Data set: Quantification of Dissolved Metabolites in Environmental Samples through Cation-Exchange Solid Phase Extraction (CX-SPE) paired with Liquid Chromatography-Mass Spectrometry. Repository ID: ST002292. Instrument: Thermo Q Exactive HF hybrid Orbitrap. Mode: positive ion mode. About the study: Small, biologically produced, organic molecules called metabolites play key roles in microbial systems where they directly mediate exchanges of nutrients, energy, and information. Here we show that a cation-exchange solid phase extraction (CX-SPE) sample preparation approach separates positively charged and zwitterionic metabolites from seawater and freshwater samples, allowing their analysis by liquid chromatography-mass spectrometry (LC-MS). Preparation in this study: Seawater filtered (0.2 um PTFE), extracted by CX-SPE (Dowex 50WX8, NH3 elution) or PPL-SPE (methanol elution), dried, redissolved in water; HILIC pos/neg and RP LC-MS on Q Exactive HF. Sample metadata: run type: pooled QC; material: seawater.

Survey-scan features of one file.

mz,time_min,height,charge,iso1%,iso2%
203.107,1.78,2.7e4,-,-,-
302.139,1.78,2.6e4,-,-,-
204.138,1.79,6.6e4,-,-,-
213.160,1.79,6.4e4,-,-,-
209.154,1.79,5.5e4,-,-,-
179.128,1.79,5.4e4,-,-,-
150.092,1.79,5.4e4,-,-,-
123.081,1.79,4.9e4,-,-,-
266.175,1.79,4.8e4,-,-,-
163.112,1.79,4.3e4,-,-,-
224.165,1.79,4.1e4,-,-,-
120.081,1.79,3.5e4,-,-,-
252.160,1.79,3.4e4,-,-,-
304.176,1.79,3.0e4,-,-,-
187.076,1.81,7.7e4,-,-,-
209.139,1.81,6.0e4,-,-,-
236.129,1.81,4.2e4,-,-,-
155.107,1.81,4.0e4,-,-,-
286.249,1.81,3.2e4,-,-,-
165.091,1.81,2.6e4,-,-,-
294.134,1.81,2.3e4,-,-,-
234.149,1.82,4.6e4,-,-,-
196.133,1.82,4.4e4,-,-,-
353.207,1.82,4.3e4,-,-,-
234.113,1.82,3.9e4,-,-,-
232.133,1.82,3.7e4,-,-,-
195.084,1.82,3.7e4,-,-,-
252.207,1.82,3.4e4,-,-,-
107.050,1.82,2.7e4,-,-,-
227.327,1.82,2.6e4,-,-,-
168.066,1.84,4.6e4,-,-,-
339.265,1.84,4.5e4,-,-,-
107.086,1.84,3.3e4,-,-,-
221.075,1.84,3.0e4,-,-,-
291.113,1.84,2.7e4,-,-,-
149.096,1.85,1.2e5,-,-,-
156.138,1.85,1.1e5,-,-,-
433.284,1.85,6.2e4,-,-,-
161.060,1.85,5.4e4,-,-,-
230.118,1.85,3.5e4,-,-,-
162.103,1.85,3.1e4,-,-,-
280.155,1.85,3.0e4,-,-,-
266.139,1.85,2.8e4,-,-,-
242.223,1.87,1.1e5,-,-,-
210.170,1.87,7.4e4,-,-,-
137.164,1.87,6.7e4,-,-,-
136.076,1.87,5.9e4,-,-,-
158.097,1.87,5.4e4,-,-,-
117.091,1.87,5.2e4,-,-,-
268.155,1.87,4.5e4,-,-,-
190.123,1.87,4.4e4,-,-,-
282.030,1.87,4.4e4,-,-,-
155.053,1.87,4.0e4,-,-,-
276.160,1.87,3.8e4,-,-,-
252.138,1.87,3.2e4,-,-,-
223.154,1.87,3.2e4,-,-,-
314.180,1.87,3.1e4,-,-,-
550.344,1.87,3.1e4,-,-,-
91.095,1.87,2.6e4,-,-,-
159.113,1.88,7.1e4,-,-,-
176.107,1.88,5.7e4,-,-,-
215.053,1.88,5.0e4,-,-,-
240.182,1.88,4.6e4,-,-,-
182.139,1.88,4.6e4,-,-,-
144.928,1.88,3.0e4,-,-,-
294.033,1.88,2.8e4,-,-,-
211.294,1.88,2.7e4,-,-,-
188.107,1.90,6.7e4,-,-,-
206.118,1.90,6.0e4,-,-,-
134.090,1.90,4.0e4,-,-,-
416.021,1.90,3.5e4,-,-,-
447.161,1.90,3.0e4,-,-,-
112.095,1.90,2.7e4,-,-,-
327.201,1.91,7.5e4,-,-,-
144.081,1.91,5.4e4,-,-,-
121.029,1.91,3.2e4,-,-,-
73.085,1.91,2.8e4,-,-,-
162.091,1.93,8.3e4,-,-,-
210.149,1.93,8.1e4,-,-,-
216.102,1.93,3.8e4,-,-,-
134.097,1.93,3.5e4,-,-,-
313.997,1.93,3.2e4,-,-,-
112.062,1.93,3.0e4,-,-,-
157.134,1.95,7.2e4,-,-,-
210.059,1.95,3.4e4,-,-,-
722.510,1.95,2.9e4,-,-,-
121.065,1.96,1.2e5,-,-,-
170.154,1.96,6.4e4,-,-,-
328.233,1.96,6.2e4,-,-,-
348.134,1.96,5.0e4,-,-,-
223.977,1.96,4.2e4,-,-,-
141.037,1.96,2.9e4,-,-,-
148.112,1.96,2.9e4,-,-,-
86.097,1.96,2.5e4,-,-,-
87.045,1.99,5.1e4,-,-,-
192.160,1.99,3.8e4,-,-,-
143.107,1.99,3.6e4,-,-,-
228.160,1.99,3.4e4,-,-,-
125.096,1.99,3.3e4,-,-,-
286.213,1.99,3.0e4,-,-,-
324.077,2.01,8.8e4,-,-,-
148.076,2.01,8.3e4,-,-,-
151.042,2.01,8.2e4,-,-,-
130.065,2.01,7.7e4,-,-,-
288.290,2.01,4.8e4,-,-,-
154.050,2.01,3.7e4,-,-,-
511.397,2.01,3.7e4,-,-,-
185.118,2.01,3.7e4,-,-,-
355.935,2.01,3.6e4,-,-,-
91.095,2.01,3.0e4,-,-,-
421.233,2.01,2.6e4,-,-,-
286.012,2.02,1.0e5,-,-,-
262.144,2.02,7.4e4,-,-,-
248.186,2.02,6.5e4,-,-,-
304.132,2.02,5.1e4,-,-,-
179.128,2.02,3.5e4,-,-,-
163.076,2.02,3.2e4,-,-,-
369.135,2.02,2.8e4,-,-,-
449.265,2.02,2.8e4,-,-,-
146.060,2.02,2.7e4,-,-,-
475.297,2.02,2.5e4,-,-,-
315.301,2.02,2.2e4,-,-,-
429.279,2.04,1.1e5,-,-,-
343.296,2.04,8.5e4,-,-,-
394.234,2.04,7.8e4,-,-,-
446.260,2.04,5.3e4,-,-,-
358.234,2.04,4.1e4,-,-,-
246.170,2.04,4.0e4,-,-,-
667.162,2.04,3.8e4,-,-,-
398.265,2.04,3.6e4,-,-,-
394.190,2.04,3.3e4,-,-,-
144.102,2.04,3.3e4,-,-,-
292.014,2.04,3.2e4,-,-,-
75.094,2.04,3.0e4,-,-,-
211.932,2.04,2.9e4,-,-,-
470.371,2.04,2.7e4,-,-,-
407.050,2.04,2.6e4,-,-,-
194.998,2.04,2.3e4,-,-,-
326.160,2.04,2.2e4,-,-,-
93.034,2.04,2.2e4,-,-,-
449.338,2.05,3.5e4,-,-,-
275.278,2.05,3.0e4,-,-,-
177.102,2.05,2.1e4,-,-,-
105.045,2.07,1.2e5,-,-,-
251.991,2.07,4.5e4,-,-,-
273.058,2.07,3.7e4,-,-,-
244.154,2.07,3.7e4,-,-,-
196.097,2.07,3.4e4,-,-,-
412.390,2.07,3.2e4,-,-,-
155.087,2.07,3.1e4,-,-,-
364.212,2.07,3.0e4,-,-,-
113.060,2.07,2.8e4,-,-,-
215.103,2.07,2.7e4,-,-,-
174.092,2.08,4.6e4,-,-,-
198.160,2.08,3.1e4,-,-,-
416.021,2.08,2.7e4,-,-,-
137.096,2.08,2.4e4,-,-,-
384.222,2.10,7.2e4,-,-,-
498.402,2.10,5.2e4,-,-,-
135.102,2.10,3.7e4,-,-,-
323.057,2.10,2.8e4,-,-,-
106.066,2.10,2.4e4,-,-,-
89.080,2.10,2.3e4,-,-,-
302.139,2.10,2.2e4,-,-,-
144.048,2.12,9.6e4,-,-,-
164.107,2.12,6.4e4,-,-,-
708.512,2.12,3.6e4,-,-,-
503.124,2.12,3.1e4,-,-,-
208.133,2.13,1.1e5,-,-,-
402.234,2.13,8.6e4,1,33,-
194.064,2.13,8.6e4,-,-,-
108.081,2.13,4.9e4,-,-,-
276.144,2.13,4.6e4,-,-,-
336.326,2.13,3.7e4,-,-,-
274.213,2.13,2.9e4,-,-,-
353.124,2.13,2.9e4,-,-,-
337.184,2.13,2.9e4,-,-,-
382.223,2.13,2.8e4,-,-,-
133.086,2.15,8.4e4,-,-,-
177.113,2.15,6.2e4,-,-,-
161.079,2.15,5.8e4,-,-,-
371.093,2.15,3.1e4,-,-,-
315.218,2.15,2.5e4,-,-,-
131.163,2.15,2.5e4,-,-,-
358.163,2.15,2.1e4,-,-,-
230.970,2.16,8.4e4,-,-,-
442.058,2.16,5.3e4,-,-,-
211.294,2.16,2.6e4,-,-,-
228.105,2.18,3.3e4,-,-,-
653.146,2.18,3.2e4,-,-,-
134.060,2.18,2.7e4,-,-,-
411.261,2.18,2.2e4,-,-,-
431.014,2.19,5.1e4,-,-,-
271.997,2.19,3.4e4,-,-,-
391.190,2.19,3.1e4,-,-,-
322.165,2.19,2.3e4,-,-,-
128.107,2.21,1.2e5,-,-,-
200.071,2.21,7.0e4,-,-,-
214.050,2.21,6.2e4,-,-,-
258.243,2.21,2.6e4,-,-,-
202.087,2.22,7.0e4,-,-,-
249.124,2.22,5.9e4,-,-,-
272.233,2.22,5.6e4,-,-,-
178.086,2.22,4.9e4,-,-,-
122.060,2.22,4.4e4,-,-,-
264.145,2.22,4.0e4,-,-,-
180.066,2.22,3.4e4,-,-,-
206.118,2.22,3.1e4,-,-,-
140.071,2.22,2.5e4,-,-,-
146.060,2.24,1.2e5,-,-,-
267.145,2.24,1.1e5,-,-,-
284.197,2.24,1.0e5,-,-,-
118.032,2.24,1.0e5,-,-,-
216.159,2.24,8.8e4,-,-,-
237.124,2.24,8.1e4,-,-,-
188.071,2.24,7.4e4,-,-,-
208.097,2.24,6.4e4,-,-,-
232.155,2.24,5.9e4,-,-,-
195.113,2.24,5.5e4,-,-,-
252.123,2.24,5.4e4,-,-,-
97.065,2.24,5.3e4,-,-,-
226.108,2.24,5.1e4,-,-,-
222.113,2.24,4.8e4,-,-,-
238.144,2.24,4.8e4,-,-,-
192.102,2.24,4.8e4,-,-,-
184.097,2.24,4.6e4,-,-,-
169.086,2.24,4.3e4,-,-,-
209.129,2.24,3.6e4,-,-,-
179.118,2.24,3.5e4,-,-,-
235.108,2.24,3.4e4,-,-,-
266.139,2.24,2.9e4,-,-,-
294.134,2.24,2.8e4,-,-,-
278.139,2.24,2.6e4,-,-,-
421.093,2.26,1.1e5,-,-,-
132.102,2.26,1.0e5,-,-,-
156.102,2.26,1.0e5,-,-,-
142.086,2.26,8.6e4,-,-,-
182.118,2.26,8.4e4,-,-,-
168.102,2.26,8.2e4,-,-,-
210.113,2.26,7.8e4,-,-,-
230.140,2.26,7.5e4,-,-,-
224.129,2.26,7.3e4,-,-,-
200.128,2.26,6.9e4,-,-,-
214.144,2.26,6.5e4,-,-,-
196.097,2.26,6.4e4,-,-,-
240.123,2.26,6.3e4,-,-,-
198.113,2.26,6.0e4,-,-,-
202.144,2.26,5.6e4,-,-,-
172.097,2.26,5.4e4,-,-,-
226.144,2.26,4.6e4,-,-,-
173.071,2.26,4.5e4,-,-,-
281.150,2.26,4.2e4,-,-,-
242.139,2.26,4.0e4,-,-,-
220.097,2.26,3.8e4,-,-,-
254.139,2.26,3.6e4,-,-,-
225.123,2.26,3.5e4,-,-,-
211.108,2.26,2.7e4,-,-,-
229.118,2.27,1.1e5,-,-,-
198.124,2.27,1.1e5,-,-,-
153.077,2.27,1.1e5,-,-,-
137.071,2.27,1.1e5,-,-,-
157.097,2.27,1.1e5,-,-,-
162.103,2.27,1.1e5,-,-,-
71.061,2.27,1.1e5,-,-,-
187.098,2.27,1.1e5,-,-,-
245.113,2.27,9.9e4,-,-,-
186.113,2.27,9.8e4,-,-,-
197.129,2.27,8.9e4,-,-,-
143.118,2.27,8.9e4,-,-,-
120.056,2.27,8.8e4,-,-,-
96.056,2.27,8.7e4,-,-,-
246.134,2.27,8.5e4,-,-,-
169.097,2.27,8.3e4,-,-,-
247.167,2.27,8.0e4,-,-,-
107.061,2.27,7.7e4,-,-,-
181.097,2.27,7.6e4,-,-,-
243.135,2.27,7.3e4,-,-,-
217.107,2.27,6.6e4,-,-,-
82.066,2.27,6.4e4,-,-,-
155.118,2.27,6.0e4,-,-,-
119.061,2.27,5.8e4,-,-,-
183.113,2.27,5.4e4,-,-,-
244.119,2.27,5.3e4,-,-,-
149.071,2.27,5.2e4,-,-,-
167.082,2.27,5.0e4,-,-,-
260.150,2.27,4.9e4,-,-,-
84.045,2.27,4.9e4,-,-,-
161.071,2.27,4.7e4,-,-,-
282.170,2.27,4.5e4,-,-,-
189.066,2.27,3.9e4,-,-,-
137.108,2.27,3.9e4,-,-,-
299.161,2.27,3.9e4,-,-,-
153.066,2.27,3.8e4,-,-,-
128.071,2.27,3.8e4,-,-,-
182.081,2.27,3.6e4,-,-,-
230.248,2.29,5.6e4,-,-,-
167.118,2.29,3.5e4,-,-,-
188.128,2.30,8.7e4,-,-,-
394.190,2.30,8.1e4,-,-,-
91.095,2.30,3.3e4,-,-,-
73.085,2.30,2.4e4,-,-,-
246.182,2.32,5.9e4,-,-,-
233.186,2.32,5.5e4,-,-,-
124.112,2.32,4.6e4,-,-,-
252.049,2.32,2.9e4,-,-,-
78.956,2.32,1.9e4,-,-,-
336.148,2.33,1.2e5,1,15,-
422.185,2.33,1.0e5,-,-,-
421.201,2.33,8.7e4,1,29,-
139.018,2.33,6.5e4,-,-,-
506.206,2.33,5.9e4,-,-,-
505.222,2.33,5.8e4,-,-,-
438.180,2.33,5.5e4,-,-,-
252.138,2.33,5.2e4,-,-,-
178.987,2.33,4.0e4,-,-,-
385.197,2.33,3.7e4,-,-,-
211.294,2.33,3.0e4,-,-,-
439.211,2.33,2.6e4,-,-,-
536.165,2.33,2.3e4,-,-,-
424.187,2.35,1.1e5,-,-,-
578.275,2.35,1.0e5,1,30,-
461.139,2.35,6.1e4,-,-,-
97.992,2.35,4.8e4,-,-,-
550.710,2.35,4.1e4,-,-,-
382.201,2.35,4.1e4,-,-,-
126.078,2.35,3.7e4,-,-,-
110.080,2.35,3.6e4,-,-,-
315.301,2.35,3.3e4,-,-,-
212.901,2.35,2.8e4,-,-,-
199.049,2.35,2.6e4,-,-,-
616.264,2.35,2.4e4,-,-,-
181.015,2.35,2.0e4,-,-,-
656.254,2.37,1.2e5,1,34,-
339.621,2.37,9.3e4,-,-,-
280.121,2.37,5.4e4,-,-,-
524.216,2.37,2.7e4,-,-,-
261.160,2.37,2.7e4,-,-,-
212.256,2.37,2.5e4,-,-,-
211.932,2.37,2.4e4,-,-,-
300.195,2.37,2.4e4,-,-,-
244.264,2.37,2.3e4,-,-,-
477.227,2.37,2.1e4,-,-,-
193.095,2.38,4.0e4,-,-,-
410.184,2.38,3.6e4,-,-,-
121.029,2.38,3.2e4,-,-,-
120.066,2.38,2.6e4,-,-,-
184.181,2.38,2.5e4,-,-,-
180.160,2.38,2.5e4,-,-,-
144.081,2.38,1.9e4,-,-,-
61.062,2.40,2.1e4,-,-,-
615.262,2.41,8.5e4,-,-,-
182.166,2.41,2.7e4,-,-,-
251.223,2.41,2.0e4,-,-,-
580.688,2.41,1.8e4,-,-,-
165.991,2.41,1.8e4,-,-,-
286.202,2.41,1.7e4,-,-,-
503.124,2.43,6.8e4,-,-,-
509.185,2.43,5.3e4,-,-,-
445.667,2.43,3.4e4,-,-,-
107.050,2.43,2.7e4,-,-,-
158.081,2.43,2.7e4,-,-,-
300.093,2.43,2.5e4,-,-,-
136.971,2.43,2.5e4,-,-,-
232.062,2.43,2.5e4,-,-,-
139.076,2.43,2.1e4,-,-,-
140.126,2.43,2.1e4,-,-,-
279.159,2.44,3.2e4,-,-,-
714.212,2.44,2.1e4,-,-,-
449.265,2.44,2.1e4,-,-,-
411.261,2.46,2.9e4,-,-,-
179.118,2.46,2.7e4,-,-,-
474.145,2.48,3.4e4,-,-,-
158.165,2.48,2.9e4,-,-,-
258.170,2.48,2.8e4,-,-,-
141.984,2.48,2.5e4,-,-,-
227.308,2.48,2.3e4,-,-,-
280.170,2.48,2.0e4,-,-,-
115.095,2.48,2.0e4,-,-,-
61.068,2.48,1.9e4,-,-,-
214.984,2.48,1.7e4,-,-,-
420.121,2.49,8.5e4,-,-,-
505.121,2.49,2.9e4,-,-,-
259.149,2.49,2.7e4,-,-,-
97.048,2.49,1.7e4,-,-,-
150.128,2.49,1.7e4,-,-,-
208.170,2.49,1.6e4,-,-,-
467.147,2.51,4.2e4,-,-,-
294.033,2.51,3.8e4,-,-,-
680.481,2.51,2.9e4,-,-,-
452.322,2.51,2.6e4,-,-,-
340.123,2.51,2.3e4,-,-,-
235.108,2.51,2.3e4,-,-,-
277.155,2.52,2.1e4,-,-,-
475.298,2.52,1.9e4,-,-,-
244.118,2.52,1.8e4,-,-,-
178.058,2.54,2.9e4,-,-,-
131.082,2.54,2.0e4,-,-,-
286.185,2.54,1.8e4,-,-,-
145.986,2.54,1.8e4,-,-,-
173.079,2.56,3.6e4,-,-,-
